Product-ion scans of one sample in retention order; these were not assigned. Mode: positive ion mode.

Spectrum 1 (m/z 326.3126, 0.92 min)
high [50-100%]: [285.279]
mid [10-50%]: [267.268; 286.279; 303.287; 304.296]
low [0-10%]: [103.072; 111.116; 118.090; 133.094; 137.130; 145.005; 149.132; 163.153; 168.184; 177.160; 205.197; 215.204; 220.882; 233.989; 247.221; 268.263; 306.924]

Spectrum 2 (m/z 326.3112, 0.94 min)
high [50-100%]: [285.277]
mid [10-50%]: [137.128; 267.268; 286.281; 303.288]
low [0-10%]: [89.062; 97.097; 103.077; 109.100; 111.113; 123.114; 151.153; 154.133; 187.167; 196.129; 215.200; 233.205; 248.222; 265.250; 268.267; 287.290; 297.310]

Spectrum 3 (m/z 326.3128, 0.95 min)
high [50-100%]: [285.277]
mid [10-50%]: [267.269; 286.281; 303.286]
low [0-10%]: [104.078; 109.099; 117.091; 123.118; 125.133; 139.147; 151.152; 165.165; 177.107; 201.186; 229.213; 247.236; 258.874; 268.285; 269.265; 287.286; 304.288]

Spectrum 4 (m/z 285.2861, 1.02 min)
high [50-100%]: [97.060; 103.076; 111.116; 117.091; 131.107; 135.117; 139.110; 215.199; 243.235]
mid [10-50%]: [101.060; 115.075; 129.095; 145.121; 149.129; 159.136; 167.143; 173.155; 181.154; 209.186; 219.192; 247.083; 265.254]

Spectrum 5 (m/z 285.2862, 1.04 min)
high [50-100%]: [103.073; 109.100; 117.089; 123.111; 125.097; 131.104; 145.124; 167.143; 173.152; 187.165; 215.203]
mid [10-50%]: [97.102; 98.106; 107.082; 115.076; 145.105; 149.132; 159.138; 177.162; 195.171; 219.199; 265.247]

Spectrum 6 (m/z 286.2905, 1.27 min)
high [50-100%]: [89.059; 101.060; 103.077; 109.102; 117.090; 118.098; 125.093; 135.121; 137.135; 139.117; 139.150; 145.115; 149.133; 177.155; 185.179; 187.162; 214.074; 215.202; 229.211; 233.202; 247.241; 266.254]

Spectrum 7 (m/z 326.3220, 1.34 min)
high [50-100%]: [285.280]
mid [10-50%]: [95.085; 267.268; 286.278; 303.288]
low [0-10%]: [103.076; 111.079; 121.103; 123.112; 128.145; 149.135; 160.153; 163.153; 167.144; 179.177; 187.171; 209.188; 229.968; 268.265; 279.047; 285.148; 304.288]

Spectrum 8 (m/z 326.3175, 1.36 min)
high [50-100%]: [285.277]
mid [10-50%]: [103.077; 109.100; 215.198; 267.269; 286.282; 303.288; 304.293]
low [0-10%]: [111.118; 111.134; 123.117; 131.108; 137.137; 142.161; 161.093; 183.210; 192.962; 199.145; 233.220; 250.272; 263.892; 268.268]

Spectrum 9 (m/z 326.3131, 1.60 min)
high [50-100%]: [285.278]
mid [10-50%]: [173.149; 267.269; 286.280; 303.289]
low [0-10%]: [103.071; 111.083; 111.114; 123.116; 151.147; 191.179; 215.201; 219.198; 242.244; 249.270; 259.002; 265.264; 268.269; 304.286]

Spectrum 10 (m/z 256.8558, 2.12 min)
high [50-100%]: [139.150; 143.094; 154.127; 159.130; 171.098; 202.104; 219.212; 227.136; 239.141]

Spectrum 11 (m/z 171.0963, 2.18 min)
high [50-100%]: [171.098]
mid [10-50%]: [130.010]
low [0-10%]: [110.980; 126.977; 150.014]

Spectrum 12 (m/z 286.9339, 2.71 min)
high [50-100%]: [285.277]
low [0-10%]: [137.131; 187.162; 201.889; 249.979; 255.126]

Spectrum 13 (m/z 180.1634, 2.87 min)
high [50-100%]: [107.070; 163.132]
mid [10-50%]: [101.096; 119.053; 164.134; 165.138]
low [0-10%]: [108.071; 113.035; 126.045; 131.039; 135.117; 141.067; 145.017; 154.074; 156.135; 159.085; 163.040]

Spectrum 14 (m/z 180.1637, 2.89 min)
high [50-100%]: [107.069; 163.133]
mid [10-50%]: [101.095; 119.055; 126.042; 154.075]
low [0-10%]: [89.062; 100.990; 101.041; 108.072; 116.963; 128.058; 131.041; 141.067; 145.018; 145.120; 153.065; 157.053; 160.093; 163.027; 164.134; 175.065]

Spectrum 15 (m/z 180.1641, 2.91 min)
high [50-100%]: [107.070; 154.074; 163.132]
mid [10-50%]: [101.095; 119.053; 126.044; 128.060; 163.027; 164.134]
low [0-10%]: [102.098; 108.073; 110.050; 111.011; 113.024; 127.004; 141.070; 145.015; 145.123; 147.033; 157.053; 160.092; 175.065]

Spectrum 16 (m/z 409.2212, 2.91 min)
high [50-100%]: [247.085]
mid [10-50%]: [131.038; 149.048; 175.065; 219.087; 248.090; 265.095; 363.203]
low [0-10%]: [111.012; 113.028; 124.969; 127.007; 129.023; 157.051; 171.928; 193.070; 201.078; 249.090; 259.066; 271.156; 289.140; 349.226]

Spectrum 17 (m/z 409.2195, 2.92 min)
high [50-100%]: [247.085]
mid [10-50%]: [265.094; 363.202]
low [0-10%]: [111.013; 129.022; 131.038; 132.006; 147.036; 149.044; 175.065; 185.112; 219.095; 237.095; 238.103; 248.088; 282.021; 313.114; 330.050; 346.141; 364.200; 372.990; 407.051]

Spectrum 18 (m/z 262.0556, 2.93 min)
high [50-100%]: [182.106]
mid [10-50%]: [235.070]
low [0-10%]: [119.053; 126.040; 144.006; 146.003; 148.987; 154.075; 158.006; 160.095; 175.976; 184.110; 189.013; 191.038; 192.011; 201.080; 204.005; 217.051; 232.036; 243.229; 247.090; 252.933]

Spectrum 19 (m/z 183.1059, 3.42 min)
high [50-100%]: [97.968; 111.043; 121.066; 133.048; 138.045; 183.103]
mid [10-50%]: [93.002; 93.070; 110.071; 129.054; 130.024; 133.066; 137.097; 141.959; 142.056; 147.055; 154.115; 156.138; 159.033; 159.058; 163.116; 177.052]

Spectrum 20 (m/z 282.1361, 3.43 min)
high [50-100%]: [223.094]
mid [10-50%]: [141.023; 224.097]
low [0-10%]: [101.062; 111.079; 111.116; 121.103; 123.118; 135.085; 217.016; 217.855; 223.058; 250.948; 276.076]

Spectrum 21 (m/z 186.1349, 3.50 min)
high [50-100%]: [127.040; 128.950; 139.972; 145.106; 145.928; 154.035; 163.938; 164.120; 172.985; 184.153]
mid [10-50%]: [163.116]

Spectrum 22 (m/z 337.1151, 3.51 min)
high [50-100%]: [224.987; 234.972; 257.986; 295.076]
mid [10-50%]: [335.230]

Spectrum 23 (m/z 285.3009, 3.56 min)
high [50-100%]: [97.102; 157.088; 187.179; 247.239; 278.118]
mid [10-50%]: [217.025; 217.078; 223.097; 225.220; 267.050; 283.177]

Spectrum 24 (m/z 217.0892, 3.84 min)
high [50-100%]: [105.034; 123.083; 156.961; 165.989; 179.001; 201.099]

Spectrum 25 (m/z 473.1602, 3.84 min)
high [50-100%]: [279.053; 297.064]
mid [10-50%]: [160.993; 179.002; 315.070]
low [0-10%]: [161.990; 162.986; 189.096; 196.048; 197.013; 214.994; 215.022; 241.107; 280.058; 297.112; 298.066; 299.063; 301.054; 312.079; 316.103; 397.909; 445.163]

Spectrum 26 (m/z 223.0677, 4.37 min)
high [50-100%]: [207.028; 208.031; 209.010]
mid [10-50%]: [135.120; 144.042; 147.965; 151.021; 184.077; 184.960; 191.000; 194.989; 196.979; 210.015; 211.004; 211.993; 214.988; 215.022; 219.095]

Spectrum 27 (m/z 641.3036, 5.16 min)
high [50-100%]: [434.184]
mid [10-50%]: [119.084; 166.035; 175.045; 233.075; 300.114; 301.118; 355.103; 367.139; 367.650; 434.684; 435.187]
low [0-10%]: [153.030; 190.059; 203.024; 227.078; 235.067; 236.080; 259.060; 337.093; 425.416; 436.188]

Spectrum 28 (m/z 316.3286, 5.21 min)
high [50-100%]: [149.059]
mid [10-50%]: [105.030; 125.136; 151.084; 190.910; 225.031; 267.986; 299.260; 299.907]

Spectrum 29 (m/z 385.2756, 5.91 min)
high [50-100%]: [138.089; 196.093]
mid [10-50%]: [182.111; 197.097; 225.858; 258.868; 263.888; 275.079; 286.879; 325.970; 331.206; 342.934]
low [0-10%]: [141.085]

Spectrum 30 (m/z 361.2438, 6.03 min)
high [50-100%]: [163.074]
mid [10-50%]: [268.908; 285.188; 339.237]

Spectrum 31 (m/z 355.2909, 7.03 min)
high [50-100%]: [313.297; 331.300; 353.273]
mid [10-50%]: [97.099; 99.068; 113.078; 205.146; 220.932; 259.905; 293.882; 311.827; 313.226; 332.214; 332.303]

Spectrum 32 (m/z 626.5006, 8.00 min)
high [50-100%]: [205.112; 211.242; 260.884; 265.956; 299.292; 371.238; 384.984; 388.268; 449.815; 520.677; 581.464; 624.369]
mid [10-50%]: [133.089; 200.864; 268.977; 300.291; 497.762; 542.789; 609.464]

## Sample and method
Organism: Homo sapiens
MS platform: maXis
Sample: material: skin swab
Data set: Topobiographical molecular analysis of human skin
